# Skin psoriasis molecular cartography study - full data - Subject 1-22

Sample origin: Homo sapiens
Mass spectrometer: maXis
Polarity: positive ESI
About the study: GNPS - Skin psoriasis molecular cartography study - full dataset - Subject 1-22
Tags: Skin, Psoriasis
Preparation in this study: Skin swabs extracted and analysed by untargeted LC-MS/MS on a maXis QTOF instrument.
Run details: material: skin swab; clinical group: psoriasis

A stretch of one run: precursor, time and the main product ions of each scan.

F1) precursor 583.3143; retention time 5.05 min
115.0725 (9), 176.1007 (8), 177.0915 (10), 189.1247 (10), 211.0940 (12), 245.0148 (10), 285.1512 (11), 389.1572 (8), 395.2112 (15), 423.1992 (11), 437.2354 (9), 437.2682 (11), 444.1648 (11), 533.7846 (8), 539.2784 (8), 559.7023 (14), 581.3571 (11), 583.3123 (100)

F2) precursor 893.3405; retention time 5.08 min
113.0617 (9), 137.0658 (8), 145.0302 (13), 175.1335 (11), 177.0530 (100), 178.0680 (9), 202.0579 (12), 203.1051 (16), 208.1045 (9), 219.0666 (8), 247.0603 (13), 249.0716 (11), 255.1224 (9), 285.1041 (12), 299.0841 (10), 355.1134 (62), 421.1092 (9), 505.2157 (10)

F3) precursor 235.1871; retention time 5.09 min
86.0952 (100), 87.0964 (23), 119.0319 (16), 132.0556 (15), 207.0503 (8), 211.9505 (14), 211.9718 (7), 225.0857 (14), 230.0016 (12)

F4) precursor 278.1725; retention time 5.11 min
140.1084 (12), 147.1124 (10), 166.0778 (10), 167.0372 (11), 187.0993 (12), 214.9866 (7), 229.9958 (14), 243.0459 (10), 243.1546 (11), 244.0383 (13), 260.1646 (17), 261.1717 (11), 278.1756 (100)

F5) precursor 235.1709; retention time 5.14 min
86.0960 (100), 177.0689 (45), 214.0266 (21)

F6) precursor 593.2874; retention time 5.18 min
127.0808 (14), 133.0697 (12), 133.0887 (16), 188.1188 (12), 211.0768 (11), 213.1137 (11), 263.1520 (11), 311.1876 (11), 329.1153 (12), 334.1982 (11), 453.2823 (12), 504.0026 (11), 573.2661 (11), 575.2734 (100), 576.2804 (37), 591.2598 (16), 591.4290 (15), 593.2791 (17)

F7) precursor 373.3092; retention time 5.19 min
145.0990 (21), 167.0848 (13), 226.1191 (10), 254.2444 (100), 255.2588 (10), 283.2617 (6), 297.0666 (16), 337.2324 (24), 338.1053 (10), 339.1816 (12)

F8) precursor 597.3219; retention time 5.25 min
197.0811 (6), 211.0937 (7), 227.1335 (10), 247.1701 (9), 276.1306 (8), 310.2143 (7), 317.1810 (7), 322.1210 (6), 336.2027 (7), 395.2263 (7), 409.2228 (19), 410.2188 (12), 431.3456 (6), 437.2383 (7), 487.3120 (8), 539.2426 (7), 595.3490 (10), 597.3296 (100)

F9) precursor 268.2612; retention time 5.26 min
185.0084 (18), 229.0720 (52), 250.2445 (40), 263.0357 (66), 265.1407 (100)

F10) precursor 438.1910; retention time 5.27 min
102.0890 (19), 126.9874 (16), 151.1182 (19), 157.0880 (36), 177.1578 (15), 184.1286 (19), 237.1485 (30), 239.1763 (23), 267.9311 (12), 296.8946 (12), 315.1844 (13), 329.2440 (18), 349.1683 (14), 351.9681 (15), 405.1803 (15), 415.2007 (16), 422.2554 (24), 438.1967 (100)

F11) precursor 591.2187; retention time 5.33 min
90.0919 (13), 137.0579 (22), 151.0730 (16), 189.0904 (15), 191.1156 (12), 203.1033 (36), 205.0472 (11), 205.0697 (15), 221.1173 (14), 240.0704 (14), 247.0604 (100), 279.0975 (11), 313.0699 (13), 325.1335 (13), 327.1583 (52), 385.2147 (12), 400.1964 (11), 591.2223 (18)

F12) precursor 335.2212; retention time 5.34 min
125.0348 (71), 149.1305 (52), 173.0224 (33), 207.8858 (52), 211.0764 (52), 277.0913 (46), 311.0459 (66), 317.2164 (61), 333.1686 (100)

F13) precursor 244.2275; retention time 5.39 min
183.1786 (9), 209.1632 (10), 226.1026 (10), 226.1897 (10), 226.2148 (12), 244.2243 (100)

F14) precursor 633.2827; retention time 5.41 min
95.0505 (17), 107.0539 (14), 159.1142 (24), 161.1060 (15), 165.0935 (15), 211.0937 (14), 227.0524 (16), 245.1213 (15), 275.1535 (19), 277.1256 (18), 303.1533 (14), 319.1147 (17), 373.1036 (19), 433.9638 (16), 465.0106 (16), 478.0972 (17), 498.2780 (16), 633.2807 (100)

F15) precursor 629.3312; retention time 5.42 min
151.1171 (57), 231.1752 (100), 276.1218 (57), 298.1996 (60), 311.1729 (57), 313.2126 (73), 323.1808 (81), 365.2568 (72), 398.0965 (90), 453.2375 (72), 477.1188 (59), 491.2847 (56), 517.2046 (63), 528.9794 (58), 588.2727 (72), 593.2735 (61), 611.3984 (63), 626.2893 (60)

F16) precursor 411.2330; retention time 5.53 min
135.1152 (23), 143.1048 (4), 173.1294 (28), 195.0997 (18), 266.9312 (7), 279.2965 (19), 284.2017 (17), 308.0735 (20), 337.1219 (15), 369.0166 (14), 371.1882 (20), 393.1430 (22), 393.2975 (15), 405.1591 (27), 409.2454 (10), 411.2388 (100)

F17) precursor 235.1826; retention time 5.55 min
84.9572 (3), 86.0975 (19), 87.0966 (5), 159.0669 (5), 195.9807 (5), 197.1457 (3), 218.0459 (4), 235.1812 (100)

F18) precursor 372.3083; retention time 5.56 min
163.1151 (86), 163.1375 (49), 175.1163 (80), 195.0988 (63), 199.1339 (61), 205.0171 (100), 237.1059 (51), 239.0334 (77), 245.0699 (69), 255.2365 (67), 264.1564 (61), 273.1311 (53), 274.9752 (56), 284.1472 (47), 337.2456 (54), 338.2660 (73), 349.0275 (69), 351.6735 (74)

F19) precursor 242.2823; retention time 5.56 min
123.0832 (6), 242.2857 (100)

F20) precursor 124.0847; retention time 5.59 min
123.0893 (11), 124.0340 (27), 124.0883 (100)

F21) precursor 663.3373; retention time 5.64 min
87.0444 (22), 103.0470 (18), 163.0873 (21), 175.1506 (17), 177.0898 (20), 200.1484 (22), 228.1232 (19), 229.1365 (22), 267.2028 (32), 291.1455 (17), 310.1609 (18), 349.2030 (19), 402.2552 (18), 437.2139 (23), 475.2275 (41), 527.0310 (20), 626.2793 (18), 663.3333 (100)

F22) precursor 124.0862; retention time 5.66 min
124.0356 (44), 124.0861 (100)

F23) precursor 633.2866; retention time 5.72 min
99.0460 (6), 117.0906 (5), 177.1084 (4), 188.1006 (5), 209.0386 (5), 211.0712 (7), 221.0751 (4), 226.1332 (5), 247.0774 (5), 302.1290 (4), 320.1337 (19), 321.1429 (9), 336.1245 (4), 388.2519 (4), 433.2897 (4), 615.2688 (6), 631.2515 (7), 633.2812 (100)

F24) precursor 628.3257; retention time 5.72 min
120.1043 (11), 133.0888 (17), 167.9492 (11), 187.1177 (21), 225.0864 (12), 237.0974 (13), 263.2113 (14), 277.1160 (15), 279.1362 (19), 294.1075 (12), 305.1472 (22), 319.2188 (15), 355.1613 (13), 557.2673 (15), 575.2792 (100), 576.2827 (41), 590.2744 (22), 610.3038 (16)

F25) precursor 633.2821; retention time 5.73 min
93.0729 (3), 133.0884 (3), 157.1274 (3), 177.1124 (5), 183.1387 (3), 234.0631 (5), 245.1330 (3), 284.1212 (3), 302.1430 (3), 306.1227 (3), 307.1344 (3), 320.1416 (12), 321.1393 (5), 335.1579 (4), 336.2437 (3), 616.2664 (4), 631.2640 (4), 633.2782 (100)

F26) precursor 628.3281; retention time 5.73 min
177.1639 (17), 187.1060 (14), 227.1324 (14), 237.0940 (25), 283.1349 (18), 293.2417 (14), 325.1438 (16), 330.1213 (15), 331.1879 (15), 356.2419 (14), 398.2032 (17), 400.1676 (22), 425.2629 (14), 438.2504 (14), 493.3180 (14), 575.2800 (100), 576.2843 (30), 625.4650 (18)

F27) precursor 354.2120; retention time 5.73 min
117.0690 (18), 135.1124 (11), 163.0557 (13), 194.0067 (20), 211.0413 (14), 227.1230 (18), 259.2197 (9), 295.1788 (14), 313.1813 (40), 313.2918 (11), 314.1970 (19), 317.9010 (10), 325.7704 (11), 331.2013 (100), 331.3066 (10), 332.2041 (10), 332.3091 (17), 339.2313 (15)

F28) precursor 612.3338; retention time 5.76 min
117.0939 (23), 211.0693 (37), 249.1267 (25), 280.1474 (30), 281.1585 (27), 295.1332 (26), 313.1091 (30), 313.1393 (48), 388.2041 (24), 409.2112 (41), 424.2594 (26), 449.2870 (23), 559.2855 (100), 560.2723 (29), 577.2863 (45), 578.3291 (37), 609.3494 (26), 610.3245 (32)

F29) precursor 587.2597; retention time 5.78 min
135.1166 (9), 248.0779 (12), 249.0926 (11), 260.2099 (13), 271.0940 (9), 281.2045 (10), 300.1153 (10), 312.1045 (14), 383.2495 (12), 393.2308 (10), 419.2642 (9), 429.2818 (9), 485.2327 (16), 499.7329 (15), 529.3260 (10), 533.0236 (9), 569.3227 (14), 587.2573 (100)

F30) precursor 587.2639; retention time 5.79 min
111.0827 (9), 125.0958 (12), 134.0931 (8), 165.1290 (9), 173.1317 (7), 189.0541 (11), 197.1212 (8), 198.0989 (7), 241.1334 (10), 306.1654 (6), 311.1159 (6), 314.2162 (10), 321.1384 (14), 396.1658 (7), 398.2332 (9), 411.2709 (8), 416.2486 (6), 587.2596 (100)

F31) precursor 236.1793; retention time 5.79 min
86.0952 (99), 87.0995 (24), 111.0417 (29), 126.0170 (18), 217.9776 (16), 230.0367 (33), 236.1800 (100)

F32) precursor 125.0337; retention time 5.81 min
107.0603 (100)

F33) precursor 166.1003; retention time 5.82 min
107.0616 (19), 124.0857 (50), 162.0045 (16), 166.0979 (100)

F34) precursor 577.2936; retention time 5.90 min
173.1026 (42), 187.1111 (52), 189.1107 (28), 196.1012 (28), 279.1454 (28), 313.2574 (23), 315.0892 (28), 332.1527 (28), 377.2666 (22), 385.1760 (23), 387.1634 (23), 393.1759 (26), 431.1672 (30), 490.2170 (23), 518.3247 (33), 557.3643 (27), 559.2756 (100), 560.2853 (73)

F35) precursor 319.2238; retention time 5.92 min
101.9361 (9), 239.2235 (9), 259.0965 (10), 301.2022 (21), 315.0765 (11), 317.2033 (12), 319.2195 (100)

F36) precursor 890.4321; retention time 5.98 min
117.0935 (45), 223.0881 (38), 227.1066 (37), 259.1080 (43), 273.1729 (50), 279.1396 (43), 331.9389 (43), 367.1567 (51), 403.1838 (53), 453.2380 (40), 555.2455 (38), 673.3325 (83), 691.3591 (48), 709.3490 (45), 835.3850 (59), 871.4151 (95), 887.4780 (42), 890.4363 (100)

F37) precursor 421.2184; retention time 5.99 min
93.0630 (12), 149.9931 (8), 155.1090 (10), 195.1236 (8), 199.1274 (9), 212.9468 (7), 237.1447 (11), 280.1359 (10), 313.2082 (8), 341.2648 (100), 342.2632 (24), 342.3331 (4), 343.2826 (8), 369.1505 (6), 400.1894 (11), 405.3396 (9), 419.3799 (8)

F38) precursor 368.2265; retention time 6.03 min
91.0506 (10), 119.0524 (10), 175.1264 (8), 179.1443 (6), 207.2216 (7), 227.0739 (8), 267.1898 (5), 311.1881 (4), 327.0787 (6), 327.1984 (41), 328.2080 (7), 345.2090 (100), 346.2082 (23), 347.2099 (17), 347.8297 (4), 349.1805 (4), 349.2945 (5), 350.2711 (7)

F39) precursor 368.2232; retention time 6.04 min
101.0603 (11), 127.0366 (10), 133.1001 (15), 151.1099 (8), 189.1104 (14), 190.1283 (11), 243.1306 (7), 275.1140 (7), 309.1918 (10), 312.1890 (9), 327.1966 (100), 328.2004 (16), 329.1931 (5), 337.0853 (9), 345.2141 (87), 346.2167 (26), 347.1994 (11), 366.2060 (12)

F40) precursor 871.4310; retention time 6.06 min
183.1078 (18), 244.0860 (17), 250.1370 (18), 279.1338 (20), 307.0452 (16), 334.0923 (19), 393.1380 (16), 421.2112 (16), 474.2043 (22), 499.3518 (16), 525.2450 (30), 545.3422 (24), 576.2939 (19), 673.3090 (17), 703.3442 (17), 850.5094 (19), 853.4058 (100), 854.4127 (42)

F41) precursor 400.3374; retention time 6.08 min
85.0315 (19), 137.1038 (11), 143.0813 (5), 161.1356 (16), 171.0980 (14), 229.0656 (13), 248.1279 (5), 269.2430 (11), 271.1438 (10), 283.2632 (69), 284.2718 (6), 296.2919 (16), 299.1652 (13), 341.2877 (20), 363.2936 (8), 383.2754 (12), 389.1599 (9), 400.3384 (100)

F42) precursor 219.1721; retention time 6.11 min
109.0736 (4), 159.0076 (6), 219.1724 (100)

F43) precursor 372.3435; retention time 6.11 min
101.0814 (4), 177.1654 (6), 186.0298 (5), 226.1183 (5), 258.0678 (7), 283.2620 (100), 284.2681 (21), 305.0006 (4), 356.2376 (6), 370.0542 (4), 372.3455 (61)

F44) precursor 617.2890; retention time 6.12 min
133.0885 (7), 163.1108 (5), 177.1106 (6), 179.1105 (7), 189.1091 (7), 217.1560 (6), 239.0720 (5), 267.1209 (5), 267.1618 (8), 297.2204 (4), 320.0867 (5), 329.2263 (4), 331.1771 (5), 371.2257 (5), 413.2703 (6), 597.4125 (5), 615.3325 (6), 617.2850 (100)

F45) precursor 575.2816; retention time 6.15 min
156.0879 (9), 161.1343 (10), 165.0816 (9), 169.1018 (9), 193.0555 (8), 197.0956 (10), 221.1500 (11), 239.0757 (16), 253.0889 (13), 253.1358 (9), 278.2238 (9), 295.1349 (10), 383.1656 (12), 429.1207 (8), 447.2548 (10), 511.3598 (8), 573.3832 (12), 575.2871 (100)

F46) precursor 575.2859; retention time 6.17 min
105.0352 (22), 133.0852 (23), 152.0632 (13), 161.1284 (17), 177.0914 (14), 177.1181 (24), 181.0674 (14), 209.0601 (14), 227.1334 (13), 236.0726 (14), 237.1190 (12), 274.1611 (14), 295.1278 (12), 305.1733 (18), 324.0998 (12), 463.2926 (14), 573.3658 (12), 575.2833 (100)

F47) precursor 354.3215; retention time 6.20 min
95.0129 (30), 99.0606 (26), 105.0372 (28), 113.0759 (18), 117.0731 (20), 129.0748 (21), 147.0825 (30), 149.0952 (34), 165.1569 (20), 205.0018 (30), 247.1729 (28), 313.2954 (32), 315.2955 (25), 331.3041 (100), 332.3025 (78), 333.3126 (21), 352.1847 (26), 354.3261 (43)

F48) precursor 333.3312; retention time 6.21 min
91.0541 (25), 105.0657 (3), 129.0883 (5), 146.0563 (4), 181.1218 (3), 208.1261 (4), 217.2004 (6), 240.2666 (66), 241.1372 (6), 241.2722 (18), 295.1597 (3), 308.2097 (3), 326.1487 (3), 326.9128 (6), 330.8727 (2), 331.2287 (6), 333.3336 (100)

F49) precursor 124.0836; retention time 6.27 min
124.0368 (15), 124.0856 (100), 124.1198 (2)

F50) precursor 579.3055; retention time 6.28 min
127.0778 (7), 133.0812 (14), 176.1046 (8), 183.0994 (9), 283.1524 (5), 283.2050 (5), 299.1379 (11), 301.1382 (100), 302.1490 (32), 389.2403 (5), 413.2100 (5), 437.1133 (7), 474.9871 (6), 491.2356 (5), 499.3625 (6), 539.1709 (6), 577.3089 (12), 577.3904 (6)

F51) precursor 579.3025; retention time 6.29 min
93.0679 (9), 97.0644 (13), 108.0874 (8), 149.1370 (12), 167.0854 (10), 169.0302 (13), 189.1068 (9), 209.0824 (11), 241.1117 (9), 264.1587 (13), 301.1400 (100), 302.1440 (36), 307.2164 (11), 393.2222 (9), 531.5001 (10), 576.3724 (19), 577.3291 (28), 579.3107 (58)

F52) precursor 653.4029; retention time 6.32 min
85.0731 (8), 89.0549 (10), 95.0832 (13), 99.0476 (11), 111.0848 (10), 117.0877 (8), 184.0750 (40), 195.1051 (11), 213.0342 (8), 243.1243 (9), 267.2005 (9), 274.2169 (8), 323.1698 (9), 464.2328 (8), 541.3288 (9), 624.3569 (8), 651.3703 (12), 653.4069 (100)

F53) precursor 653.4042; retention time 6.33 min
117.0903 (9), 121.0978 (7), 133.0828 (24), 177.1125 (10), 184.0751 (14), 185.0690 (8), 188.0222 (6), 207.0768 (6), 215.1078 (7), 225.1216 (7), 233.1770 (7), 255.0886 (6), 255.1413 (6), 279.1331 (7), 465.2908 (10), 481.2696 (7), 575.4337 (6), 653.4041 (100)

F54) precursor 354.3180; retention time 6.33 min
91.0574 (15), 142.9396 (15), 147.0799 (12), 165.0917 (16), 177.0893 (11), 187.1099 (9), 189.1624 (12), 230.1421 (14), 239.0173 (13), 251.7733 (7), 295.0729 (7), 312.8940 (6), 331.3025 (100), 332.2949 (9), 349.3121 (18), 354.3221 (38)

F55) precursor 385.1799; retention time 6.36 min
91.0533 (12), 97.0671 (7), 97.0960 (7), 121.0610 (15), 176.9569 (24), 177.0467 (12), 248.2441 (20), 263.1767 (26), 291.2570 (23), 297.2797 (21), 298.2767 (17), 298.3160 (7), 321.0892 (26), 325.3245 (17), 355.1821 (27), 360.2228 (17), 361.2184 (30), 385.1800 (100)

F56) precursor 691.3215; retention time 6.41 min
95.0817 (39), 102.0630 (34), 117.0926 (100), 175.1366 (42), 177.1084 (70), 179.1071 (42), 218.1662 (33), 228.1462 (42), 254.1411 (49), 255.1825 (43), 275.1392 (47), 307.1724 (36), 315.1968 (36), 320.1402 (70), 331.1606 (33), 344.2299 (38), 353.2828 (34), 688.4747 (38)

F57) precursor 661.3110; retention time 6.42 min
101.0595 (15), 107.0678 (12), 115.0780 (16), 117.0918 (30), 133.0823 (21), 180.1294 (13), 184.0764 (18), 201.1124 (26), 210.0392 (12), 245.1405 (13), 265.2326 (13), 302.1497 (15), 323.2610 (13), 353.2159 (13), 369.2667 (14), 397.3672 (13), 561.3604 (14), 661.3140 (100)

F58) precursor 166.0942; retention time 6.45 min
120.0781 (21), 124.0839 (18), 143.9966 (12), 162.0121 (21), 166.0972 (100)

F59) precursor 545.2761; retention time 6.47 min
89.0575 (30), 133.0874 (15), 175.0844 (13), 188.1552 (15), 195.0003 (14), 210.0346 (14), 211.1420 (15), 243.1360 (14), 283.1502 (16), 309.2177 (13), 349.1242 (13), 357.2373 (13), 368.2569 (16), 393.2104 (14), 407.3208 (14), 425.3326 (19), 509.3757 (17), 545.2754 (100)

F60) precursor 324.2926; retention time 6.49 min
95.0870 (21), 109.0976 (7), 145.0486 (28), 175.1431 (13), 182.0397 (27), 185.0645 (15), 231.1465 (13), 288.2405 (14), 293.1617 (6), 297.8580 (10), 303.2910 (18), 307.1691 (14), 307.2737 (11), 324.2906 (100)
